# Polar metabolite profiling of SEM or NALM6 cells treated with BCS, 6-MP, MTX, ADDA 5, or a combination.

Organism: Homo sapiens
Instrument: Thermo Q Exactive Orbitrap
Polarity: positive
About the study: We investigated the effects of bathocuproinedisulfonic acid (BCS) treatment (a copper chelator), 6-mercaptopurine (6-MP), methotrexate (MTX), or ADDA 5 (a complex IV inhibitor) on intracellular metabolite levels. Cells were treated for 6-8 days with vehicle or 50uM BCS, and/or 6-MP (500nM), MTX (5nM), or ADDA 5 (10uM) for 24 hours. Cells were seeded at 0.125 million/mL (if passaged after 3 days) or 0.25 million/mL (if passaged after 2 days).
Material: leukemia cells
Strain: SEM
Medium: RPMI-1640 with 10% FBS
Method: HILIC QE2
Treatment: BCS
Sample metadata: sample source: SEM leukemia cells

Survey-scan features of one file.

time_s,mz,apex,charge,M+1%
627,368.082,1.3e6,1,15
627,242.066,1.2e6,-,-
630,204.050,7.2e6,1,8
630,226.056,1.6e6,-,-
630,168.029,1.6e6,-,-
632,231.011,9.2e6,1,7
633,314.108,2.9e6,1,10
635,337.087,1.3e6,1,13
638,263.123,5.2e6,1,11
642,335.073,1.2e6,1,13
645,262.050,1.5e6,-,-
648,165.087,1.9e7,-,-
648,296.097,4.3e6,-,-
648,321.092,3.8e6,-,-
648,366.066,3.0e6,-,-
648,294.082,2.6e6,-,-
648,322.076,2.3e6,-,-
648,257.077,2.2e6,-,-
648,164.103,2.1e6,-,-
648,276.071,2.1e6,-,-
648,339.103,1.8e6,1,14
648,231.097,1.6e6,-,-
648,232.081,1.4e6,-,-
648,303.082,1.3e6,-,-
648,319.077,1.3e6,1,13
651,347.072,5.1e6,1,12
651,369.053,2.7e6,1,11
654,489.085,2.1e6,1,20
658,391.098,4.1e6,1,15
660,261.071,1.9e6,1,10
661,340.087,7.0e6,1,12
666,210.061,1.4e7,1,6
666,313.066,1.4e6,1,14
666,304.066,1.2e6,1,11
669,508.003,2.5e7,1,11
669,529.972,8.8e6,1,24
669,737.993,3.7e6,1,36
669,405.009,3.1e6,1,10
669,570.998,2.8e6,1,29
669,226.056,2.3e6,1,7
669,584.088,1.1e6,1,19
670,136.062,2.8e6,1,6
672,365.082,4.0e6,-,-
672,333.093,1.6e6,1,13
682,134.045,3.8e7,1,4
682,177.051,3.4e7,1,6
682,159.040,5.9e6,1,6
682,88.039,3.7e6,1,4
682,116.034,1.8e6,-,-
685,199.033,9.9e6,1,6
686,247.056,2.3e6,1,9
686,362.119,1.8e6,1,14
691,277.103,1.6e6,1,11
692,305.098,3.0e6,1,13
694,327.079,2.1e6,1,11
694,242.642,1.4e6,2,25
695,190.035,3.8e6,1,7
695,225.072,2.6e6,1,6
695,208.045,2.3e6,1,6
697,230.027,1.1e6,1,9
706,377.082,1.2e6,1,14
707,216.050,1.7e6,1,7
707,260.040,1.2e6,1,11
710,364.098,7.3e6,1,13
712,347.072,1.3e6,-,-
713,229.045,1.4e6,-,-
715,247.056,4.1e6,1,9
716,307.077,4.1e6,1,12
718,123.040,1.4e6,1,15
719,366.066,8.6e6,1,14
722,180.087,2.0e7,1,7
722,162.076,1.7e7,1,7
722,322.076,3.3e6,1,13
722,126.055,1.6e6,-,-
722,144.066,1.4e6,1,6
734,484.976,3.6e6,1,12
734,506.945,1.3e6,1,27
734,502.002,1.2e6,1,11
736,364.098,2.0e6,1,13
742,307.077,1.7e6,1,11
754,483.992,1.6e6,1,10
763,306.093,1.4e7,1,11
763,328.075,8.5e6,1,10
763,263.087,6.6e6,1,10
763,633.160,1.6e6,1,24
763,148.060,1.5e6,1,6
794,523.998,2.3e6,1,14
794,408.113,2.0e6,1,15
797,363.055,3.7e6,1,14
797,385.037,2.2e6,1,14
797,345.045,1.5e6,1,14
834,162.076,1.4e6,-,-
840,344.058,8.8e6,1,12
840,322.076,8.7e6,1,12
840,304.066,1.4e6,1,12
840,665.128,1.2e6,1,24
840,367.134,1.1e6,1,15
851,137.104,2.1e6,-,-
851,130.086,1.3e6,1,7
851,147.113,1.2e6,1,7
852,155.127,3.0e6,-,-
885,175.119,6.7e7,1,7
885,171.149,2.3e6,-,-
885,158.093,1.4e6,-,-
885,197.101,1.2e6,1,6
886,149.023,1.2e6,-,-
889,185.127,2.0e7,-,-
891,171.149,2.4e6,-,-
929,149.023,1.2e6,-,-
954,171.149,2.2e6,-,-
965,149.023,1.2e6,-,-
980,149.023,1.1e6,-,-
982,171.149,2.3e6,-,-
1019,176.103,1.4e6,1,6
1039,149.023,1.1e6,-,-
1049,163.071,1.6e6,1,6
1050,128.954,1.2e6,-,-
1056,171.149,2.2e6,-,-
1066,165.087,4.3e6,1,5
1072,128.954,1.8e6,-,-
1083,128.954,2.2e6,-,-
1109,146.165,1.7e6,-,-
1112,171.149,2.6e6,-,-
1116,128.948,2.3e6,-,-
1118,128.946,1.2e6,-,-
1121,128.948,3.7e6,-,-
1121,128.960,1.6e6,-,-
1122,128.957,3.4e6,-,-
1122,274.894,1.2e6,-,-
1124,354.895,2.4e6,-,-
1124,499.827,1.6e6,-,-
1124,561.828,1.2e6,-,-
1124,550.838,1.2e6,-,-
1124,603.819,1.2e6,-,-
1125,380.874,6.3e7,1,4
1125,168.946,3.8e7,1,1
1125,486.838,2.5e7,1,6
1125,318.899,1.2e7,-,-
1125,658.773,8.9e6,-,-
1125,570.846,5.8e6,-,-
1125,654.828,5.0e6,1,12
1125,698.791,4.6e6,1,10
1125,720.773,3.6e6,1,11
1125,420.866,3.2e6,1,7
1125,782.773,2.7e6,1,13
1125,928.757,2.1e6,1,14
1125,800.810,2.0e6,-,-
1125,526.883,1.7e6,-,-
1125,990.758,1.6e6,-,-
1125,623.828,1.2e6,-,-
1126,128.953,4.8e8,-,-
1126,274.910,1.4e8,1,2
1126,234.917,1.4e8,1,3
1126,340.881,9.5e7,1,3
1126,446.845,4.4e7,1,5
1126,552.810,2.0e7,1,7
1126,424.864,1.2e7,1,5
1126,530.828,7.8e6,1,7
1126,508.846,7.0e6,1,9
1126,314.902,6.6e6,1,4
1126,592.828,6.6e6,1,9
1126,676.809,5.5e6,1,7
1126,486.864,5.5e6,-,-
1126,632.846,3.3e6,-,-
1126,130.958,3.2e6,-,-
1126,764.736,3.1e6,1,10
1126,716.828,2.8e6,1,12
1126,804.758,2.1e6,1,14
1126,358.892,1.9e6,-,-
1126,541.819,1.7e6,-,-
1126,742.756,1.5e6,-,-
1126,665.819,1.4e6,-,-
1126,158.165,1.4e6,-,-
1126,581.837,1.3e6,-,-
1126,656.801,1.3e6,-,-
1126,685.827,1.1e6,-,-
1126,696.819,1.1e6,1,16
1128,402.882,1.0e7,1,5
1128,592.802,8.7e6,1,6
1128,208.938,7.2e6,-,-
1128,636.791,6.0e6,1,9
1128,614.809,5.9e6,1,10
1128,698.764,3.4e6,-,-
1128,738.810,2.9e6,1,16
1128,906.775,2.9e6,-,-
1128,826.738,1.6e6,-,-
1128,844.773,1.5e6,-,-
1128,634.819,1.3e6,1,12
1128,605.791,1.3e6,-,-
1128,707.809,1.2e6,-,-
1128,950.738,1.2e6,1,16
1129,466.841,1.9e6,-,-
1129,519.839,1.4e6,-,-
1129,382.878,1.4e6,-,-
1131,296.917,5.6e6,-,-
1131,129.957,5.3e6,-,-
1131,464.882,4.1e6,-,-
1131,252.928,3.7e6,-,-
1131,822.792,3.1e6,-,-
1131,548.865,2.7e6,1,11
1131,380.899,2.3e6,-,-
1131,760.791,2.2e6,-,-
1131,884.792,1.9e6,1,16
1131,968.775,1.7e6,-,-
1131,212.936,1.6e6,-,-
1131,612.836,1.2e6,-,-
1139,128.949,1.9e6,-,-
1141,149.023,1.4e6,-,-
1156,396.848,1.2e6,1,4
1157,250.891,3.4e6,1,2
1157,290.884,2.8e6,1,3
1157,356.855,1.7e6,1,4
1159,171.149,2.4e6,-,-
1159,184.920,1.4e6,-,-
1160,144.927,1.7e7,1,1
1162,306.857,1.7e6,1,3
1163,266.865,2.3e6,1,3
1165,78.956,1.7e6,-,-
1165,322.831,1.3e6,-,-
1166,282.839,2.2e6,1,3
1168,160.901,1.9e7,1,1
1172,298.813,2.0e6,1,3
1174,94.930,5.1e6,-,-
1177,176.875,1.7e7,1,1
1189,171.149,2.3e6,-,-
1191,149.023,1.1e6,-,-
1199,118.086,1.8e6,-,-
